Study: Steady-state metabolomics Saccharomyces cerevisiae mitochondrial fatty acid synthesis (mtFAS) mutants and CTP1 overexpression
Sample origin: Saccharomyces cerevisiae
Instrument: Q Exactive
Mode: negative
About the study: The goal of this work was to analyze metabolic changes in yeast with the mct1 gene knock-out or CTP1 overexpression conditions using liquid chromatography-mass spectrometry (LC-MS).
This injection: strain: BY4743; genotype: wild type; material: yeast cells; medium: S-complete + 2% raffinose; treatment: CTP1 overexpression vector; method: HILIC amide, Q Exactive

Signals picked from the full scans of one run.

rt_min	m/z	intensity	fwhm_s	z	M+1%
11.55	91.030	8.3e6	2	1	7
11.55	83.025	6.6e6	3	1	4
11.55	157.052	4.1e6	2	1	9
11.55	145.052	5.2e6	2	1	7
11.55	120.057	5.2e6	2	-	-
11.55	171.068	4.5e6	2	1	11
11.55	105.046	4.4e6	2	-	-
11.55	122.036	4.1e6	4	1	6
11.55	136.052	3.8e6	4	1	6
11.55	107.037	3.7e6	3	-	-
11.55	95.025	3.6e6	5	-	-
11.55	131.037	3.4e6	2	-	-
11.56	115.004	1.8e7	1	-	-
11.56	175.062	8.0e6	1	-	-
11.58	132.034	8.9e6	2	-	-
11.58	98.025	7.3e6	3	-	-
11.58	175.061	6.8e6	1	1	8
11.58	85.004	4.8e6	10	-	-
11.58	131.047	4.8e6	2	-	-
11.58	128.039	4.3e6	2	-	-
11.58	113.036	4.2e6	1	-	-
11.60	83.025	4.0e6	1	-	-
11.61	98.025	7.6e6	5	-	-
11.62	146.046	1.5e7	6	1	6
11.62	175.036	1.3e7	4	1	6
11.62	133.014	1.2e7	2	-	-
11.62	115.004	7.5e6	2	-	-
11.62	137.036	5.3e6	7	-	-
11.62	242.080	5.1e6	4	-	-
11.62	175.061	3.7e6	3	-	-
11.62	365.051	4.3e6	6	-	-
11.63	169.986	4.4e6	6	-	-
11.65	113.036	3.3e6	1	-	-
11.66	347.087	8.9e6	5	1	14
11.66	96.960	1.5e7	1	-	-
11.66	131.046	5.9e6	7	-	-
11.66	267.963	5.5e6	6	-	-
11.67	192.018	3.7e6	5	-	-
11.67	113.036	3.3e6	4	-	-
11.68	104.036	1.1e7	7	1	5
11.68	93.046	5.8e6	6	1	7
11.68	297.060	4.8e6	3	1	10
11.68	214.049	8.4e6	6	1	6
11.73	156.991	1.6e7	8	-	-
11.74	115.004	1.0e7	2	1	4
11.74	132.034	5.4e6	2	-	-
11.76	175.036	1.2e7	2	-	-
11.76	134.916	3.5e6	18	-	-
11.79	174.938	1.7e7	4	-	-
11.79	116.929	4.6e6	8	-	-
11.79	196.885	4.4e6	5	-	-
11.79	79.957	3.8e6	2	-	-
11.81	330.870	1.2e7	28	-	-
11.81	406.772	5.1e6	27	-	-
11.82	79.957	3.8e6	2	-	-
11.84	79.957	4.4e6	1	-	-
11.94	161.046	4.1e6	13	-	-
11.96	194.937	4.4e6	14	-	-
11.98	97.960	8.8e6	9	-	-
11.99	79.957	9.7e6	8	-	-
11.99	606.074	3.6e6	12	-	-
12.02	194.937	4.4e6	1	-	-
12.03	79.957	1.2e7	4	-	-
12.03	439.076	3.9e6	11	1	28
12.06	194.938	5.8e6	7	-	-
12.07	259.839	5.7e6	19	-	-
12.09	179.883	3.4e6	16	-	-
12.11	232.893	1.3e7	26	-	-
12.13	79.957	1.4e7	6	-	-
12.13	310.793	1.1e7	25	-	-
12.13	446.716	8.2e6	25	-	-
12.13	618.598	4.5e6	23	-	-
12.14	408.759	1.1e7	22	-	-
12.14	484.672	4.4e6	25	-	-
12.15	270.839	1.8e7	25	-	-
12.15	482.674	9.2e6	25	-	-
12.16	233.883	5.1e6	23	-	-
12.16	716.565	3.5e6	20	-	-
12.16	678.609	7.2e6	19	-	-
12.16	582.638	4.5e6	22	-	-
12.17	544.683	9.9e6	19	-	-
12.17	580.641	7.9e6	23	-	-
12.17	194.937	5.6e6	3	-	-
12.17	680.606	4.5e6	17	-	-
12.17	912.500	4.9e6	18	-	-
12.17	914.498	4.0e6	18	-	-
12.17	272.837	3.5e6	24	-	-
12.19	644.648	4.8e6	19	-	-
12.19	778.574	1.1e7	19	-	-
12.21	370.803	9.7e6	22	-	-
12.22	508.723	3.8e6	19	-	-
12.22	776.577	1.8e7	19	-	-
12.22	234.888	3.7e6	20	-	-
12.22	780.572	3.4e6	19	-	-
12.23	79.957	1.7e7	4	-	-
12.26	607.078	5.5e6	6	-	-
12.26	196.923	1.9e7	10	-	-
12.26	97.960	1.2e7	20	-	-
12.27	196.932	3.7e6	8	-	-
12.27	176.917	1.1e7	9	-	-
12.27	715.870	3.9e6	6	-	-
12.28	445.027	6.3e6	7	-	-
12.28	579.946	5.0e6	5	-	-
12.29	194.934	6.3e6	7	-	-
12.30	259.839	6.5e6	6	-	-
12.30	179.883	3.8e6	4	-	-
12.32	96.970	3.5e6	1	-	-
12.33	174.938	4.3e6	4	-	-
12.33	700.971	4.2e6	4	-	-
12.33	481.979	3.9e6	11	-	-
12.34	216.909	1.0e7	7	-	-
12.35	138.971	5.4e6	9	-	-
12.37	603.004	8.0e6	4	-	-
12.38	156.991	3.7e6	8	-	-
12.40	422.954	1.1e7	4	1	20
12.40	78.959	8.8e6	2	-	-
12.41	133.015	7.1e6	5	1	6
12.42	154.062	7.2e6	12	1	8
12.42	441.034	4.1e6	3	1	29
12.43	333.059	8.5e6	5	1	11
12.43	132.031	3.3e6	14	-	-
12.44	300.049	5.0e6	6	-	-
12.44	232.893	3.4e6	6	-	-
12.44	178.884	6.4e6	8	-	-
12.45	216.919	5.5e6	7	-	-
12.45	688.172	4.0e6	8	-	-
12.46	460.146	4.7e6	5	1	22
12.46	662.102	8.0e6	6	1	24
12.48	558.123	6.8e6	5	1	39
12.48	441.073	4.5e6	11	-	-
12.48	638.031	4.1e6	5	-	-
12.49	760.079	1.2e7	5	1	27
12.49	232.902	5.0e6	17	-	-
12.50	119.035	1.4e7	4	-	-
12.50	237.028	1.3e7	5	1	7
12.50	477.043	3.3e6	14	-	-
12.51	198.918	1.0e7	20	-	-
12.51	1004.219	4.2e6	6	-	-
12.51	314.905	3.8e6	8	-	-
12.51	216.928	1.5e7	17	-	-
12.51	158.926	5.2e6	12	-	-
12.51	694.978	4.8e6	8	-	-
12.52	442.156	1.4e7	10	-	-
12.52	134.048	1.4e7	26	-	-
12.52	336.887	3.8e6	8	-	-
12.52	194.947	1.2e7	13	-	-
12.52	404.104	7.4e6	11	-	-
12.52	439.046	6.1e6	9	-	-
12.52	208.983	3.9e6	12	-	-
12.53	153.017	4.7e6	13	-	-
12.53	190.973	4.5e6	12	-	-
12.53	561.050	4.1e6	6	-	-
12.54	341.025	1.3e7	12	-	-
12.54	443.160	3.3e6	7	1	18
12.54	679.004	4.5e6	11	1	26
12.54	560.048	8.6e6	11	-	-
12.54	223.071	3.4e6	9	-	-
12.55	314.989	3.5e6	14	-	-
12.55	340.125	3.7e6	7	-	-
12.56	683.225	1.6e7	7	-	-
12.56	131.035	1.2e7	10	1	8
12.56	87.009	7.4e6	9	-	-
12.56	721.181	6.0e6	12	-	-
12.56	705.207	9.9e6	9	1	33
12.56	305.088	7.6e6	11	1	14
12.56	311.098	5.4e6	9	-	-
12.57	819.157	5.6e6	10	1	36
12.57	379.065	3.9e6	8	-	-
12.57	461.068	1.1e7	11	-	-
12.57	251.077	1.0e7	10	1	13
12.57	803.183	1.0e7	8	-	-
12.57	85.030	1.0e7	5	1	9
12.57	125.025	9.0e6	12	-	-
12.57	684.228	3.8e6	7	-	-
12.58	281.088	1.3e7	10	-	-
12.58	387.114	9.2e6	10	1	16
12.58	299.015	6.7e6	12	-	-
12.58	149.046	6.7e6	9	-	-
12.58	378.089	4.8e6	10	-	-
12.58	95.014	4.2e6	9	-	-
12.59	379.082	8.1e6	12	1	15
12.59	401.130	6.7e6	8	1	21
12.59	73.029	5.4e6	10	-	-
12.59	166.975	1.1e7	6	-	-
12.59	162.049	3.9e6	3	-	-
12.60	303.070	6.4e6	14	-	-
12.60	89.028	5.9e6	2	-	-
12.60	343.114	3.6e6	9	-	-
12.61	179.063	3.4e6	1	-	-
12.61	168.991	4.8e6	6	-	-
12.61	664.161	4.2e6	4	1	22
12.62	261.059	3.6e6	13	-	-
12.63	322.044	1.2e7	5	-	-
12.65	287.077	3.4e6	9	1	15
12.65	401.015	3.5e6	5	1	12
12.65	455.152	5.0e6	7	-	-
12.67	257.114	8.1e6	5	1	14
12.68	275.125	1.6e7	4	1	15
12.68	289.033	1.5e7	5	1	9
12.68	89.025	9.8e6	2	-	-
12.68	178.973	5.4e6	22	-	-
12.69	469.167	7.6e6	6	-	-
12.72	141.017	8.3e6	13	-	-
12.73	456.136	1.0e7	6	1	19
12.73	178.884	1.0e7	8	-	-
12.74	196.895	8.9e6	8	-	-
12.76	604.070	9.5e6	5	1	19
12.76	428.141	4.9e6	9	-	-
12.77	358.948	3.3e6	8	1	15
12.78	356.990	7.7e6	4	1	10
12.78	519.052	1.8e7	3	1	15
12.78	357.000	5.6e6	7	-	-
12.78	541.034	5.2e6	4	1	17
12.78	160.962	4.1e6	5	-	-
12.79	378.981	1.7e7	5	1	9
12.79	138.980	3.3e6	5	-	-
12.79	199.001	8.6e6	5	-	-
12.79	448.004	3.8e6	4	1	16
12.79	168.991	4.4e6	5	-	-
12.80	173.009	4.8e6	5	-	-
12.80	462.066	3.8e6	5	-	-
12.81	230.530	4.1e6	3	2	19
12.82	120.013	6.8e6	6	-	-
12.82	683.141	3.9e6	3	1	28
12.83	623.121	1.3e7	3	1	18
12.83	721.098	1.0e7	3	1	22
12.83	368.059	6.4e6	4	-	-
12.83	239.016	1.7e7	6	-	-
12.84	645.186	8.8e6	3	1	30
12.84	275.017	5.8e6	5	-	-
12.84	571.149	5.3e6	3	-	-
12.84	525.143	5.1e6	3	-	-
12.85	402.995	1.8e7	4	-	-
12.85	743.186	1.3e7	4	1	32
12.85	689.155	4.5e6	4	1	26
12.86	554.122	4.2e6	5	-	-
12.87	650.215	3.4e6	6	-	-
12.88	547.170	5.6e6	7	-	-
12.88	503.193	1.9e7	8	-	-
12.89	632.204	2.0e7	8	-	-
12.89	507.170	4.9e6	7	-	-
12.89	546.167	1.9e7	9	-	-
12.89	111.929	7.2e6	7	-	-
12.90	541.135	1.7e7	9	1	30
12.91	611.144	2.0e7	8	-	-
12.91	125.792	5.3e6	9	-	-
12.91	113.025	5.1e6	6	-	-
12.91	579.178	4.6e6	8	-	-
12.91	658.231	4.0e6	7	-	-
12.91	591.179	5.0e6	8	-	-
12.92	633.208	6.5e6	8	-	-
12.92	605.194	5.0e6	9	1	40
12.92	636.199	3.4e6	7	-	-
12.92	567.161	5.8e6	9	-	-
12.93	1010.340	6.4e6	8	-	-
12.93	612.148	6.2e6	7	-	-
12.93	577.161	4.9e6	6	-	-
12.93	305.069	4.2e6	7	-	-
12.96	96.960	8.8e6	2	-	-
12.97	184.986	3.6e6	7	-	-
12.97	304.061	3.4e6	7	-	-
12.98	125.025	7.3e6	3	-	-
12.98	925.245	6.6e6	4	2	89
12.98	421.075	4.9e6	6	-	-
12.98	71.014	4.7e6	28	-	-
12.98	85.030	3.6e6	2	-	-
12.99	241.012	5.5e6	7	-	-
13.00	111.009	8.1e6	1	-	-
13.00	143.035	7.4e6	39	1	11
13.00	89.024	6.2e6	5	-	-
13.00	725.229	1.6e7	5	1	32
13.00	339.992	1.0e7	7	-	-
13.01	221.067	2.0e7	26	1	11
13.01	161.046	7.8e6	35	-	-
13.01	323.098	6.8e6	25	-	-
13.01	89.025	5.4e6	15	-	-
13.01	340.993	4.1e6	7	-	-
13.02	287.077	1.5e7	11	-	-
13.02	113.025	9.9e6	9	-	-
13.02	843.158	4.1e6	4	1	30
13.03	402.011	4.9e6	7	-	-
13.03	505.988	4.1e6	7	1	13
13.03	111.009	1.5e7	2	-	-
13.03	134.028	3.9e6	3	-	-
13.04	101.025	1.0e7	11	-	-
13.05	134.048	5.3e6	21	1	7
13.06	341.109	1.6e7	6	1	14
13.07	134.028	3.9e6	3	1	14
13.07	439.087	7.5e6	7	1	16
13.07	176.936	5.1e6	16	-	-
13.08	111.009	1.7e7	47	-	-
13.08	87.009	3.8e6	22	-	-
13.09	113.025	7.2e6	48	-	-
13.10	442.017	9.5e6	7	1	11
13.10	125.025	7.5e6	9	1	8
13.10	482.961	3.6e6	7	-	-
13.15	582.144	3.7e6	6	-	-
13.16	130.088	3.4e6	5	-	-
13.20	78.959	2.0e7	6	-	-
13.22	665.215	7.9e6	18	-	-
13.23	125.025	7.2e6	70	-	-
13.35	178.884	6.6e6	39	-	-
13.36	196.895	5.5e6	39	-	-
13.36	78.959	1.6e7	3	-	-
13.36	96.971	1.5e7	2	-	-
13.40	78.959	1.3e7	3	-	-
13.45	78.959	1.2e7	4	-	-
13.46	202.120	3.7e6	9	1	10
13.50	78.959	1.2e7	3	-	-
13.54	78.959	1.1e7	3	-	-
13.55	665.215	8.3e6	8	1	31
13.61	78.959	1.0e7	2	-	-
13.61	78.959	1.1e7	2	-	-
13.63	78.959	1.1e7	3	-	-
13.67	78.959	1.0e7	2	-	-
13.68	438.103	7.9e6	12	-	-
13.69	96.970	1.1e7	8	-	-
13.71	78.959	9.6e6	2	-	-
13.72	497.210	4.2e6	10	1	22
13.76	78.959	9.3e6	2	-	-
13.77	96.960	9.0e6	7	-	-
13.79	78.959	9.0e6	4	-	-
13.86	78.959	8.4e6	3	-	-
13.88	96.970	9.1e6	2	-	-
13.89	78.959	8.3e6	13	-	-
13.89	469.204	5.7e6	15	1	22
13.93	762.206	7.4e6	8	-	-
13.94	412.146	4.8e6	8	-	-
13.96	96.970	8.8e6	6	-	-
13.96	96.960	6.5e6	2	-	-
14.00	96.960	6.6e6	2	-	-
14.03	96.970	8.4e6	4	-	-
14.05	96.960	7.4e6	4	-	-
14.10	96.960	7.6e6	2	-	-
14.12	96.970	8.5e6	20	-	-
14.12	96.960	7.3e6	5	-	-
14.15	78.959	7.5e6	3	-	-
14.18	78.959	7.2e6	1	-	-
14.21	78.959	7.2e6	5	-	-
14.40	78.959	6.4e6	1	-	-
14.41	96.970	7.2e6	4	-	-
14.49	78.959	6.5e6	1	-	-
14.58	96.970	6.7e6	2	-	-
14.60	96.970	6.5e6	2	-	-
14.70	96.960	5.2e6	2	-	-
14.73	96.970	6.5e6	14	-	-
14.73	96.960	5.0e6	2	-	-
14.78	96.960	4.9e6	19	-	-
14.97	96.970	6.5e6	10	-	-
14.99	78.959	5.6e6	2	-	-
15.07	96.970	6.8e6	4	-	-
15.09	78.959	5.9e6	1	-	-
15.10	78.959	5.8e6	1	-	-
15.10	96.960	4.0e6	14	-	-
15.12	96.970	6.8e6	1	-	-
15.12	78.959	6.3e6	1	-	-
15.22	78.959	6.6e6	1	-	-
15.30	96.970	8.2e6	11	-	-
15.32	78.959	6.4e6	7	-	-
15.35	307.151	1.4e7	14	1	14
15.37	96.970	1.0e7	5	-	-
15.39	154.062	4.9e6	8	-	-
15.40	156.078	2.0e7	12	-	-
15.40	132.086	1.1e7	11	-	-
15.41	521.328	1.5e7	8	1	24
15.41	695.440	4.3e6	8	-	-
15.41	174.102	4.6e6	11	-	-
15.41	271.081	4.5e6	14	-	-
15.41	347.216	1.3e7	8	-	-
15.42	369.198	4.4e6	11	-	-
15.42	96.970	1.0e7	6	-	-
15.42	619.305	4.4e6	13	1	26
15.44	145.105	6.3e6	4	-	-
15.44	445.193	4.3e6	13	1	16
15.44	173.109	7.1e6	9	-	-
15.46	478.168	3.4e6	24	-	-
15.49	173.094	4.8e6	12	-	-
15.49	147.103	3.6e6	10	-	-
15.51	96.970	8.7e6	1	-	-
15.51	131.087	8.3e6	4	-	-
15.53	154.062	5.7e6	16	-	-
15.58	96.970	8.6e6	5	-	-
15.59	131.087	3.8e6	4	1	6
15.61	111.009	3.9e6	3	-	-
15.65	111.009	6.0e6	2	-	-
15.65	116.929	3.3e6	13	-	-
15.66	96.970	7.9e6	2	-	-
15.70	101.025	3.4e6	22	1	6
15.73	78.959	6.9e6	5	-	-
15.73	96.970	8.7e6	3	-	-
15.75	133.015	3.6e6	3	1	5
15.75	96.970	7.6e6	2	-	-
15.77	111.009	1.4e7	3	1	5
15.77	194.906	7.9e6	3	-	-
15.77	175.061	4.4e6	3	-	-
15.79	96.970	7.4e6	3	-	-
15.80	75.009	4.0e6	1	-	-
15.84	78.959	7.7e6	4	-	-
15.89	96.970	7.3e6	2	-	-
15.90	78.959	3.8e6	1	-	-
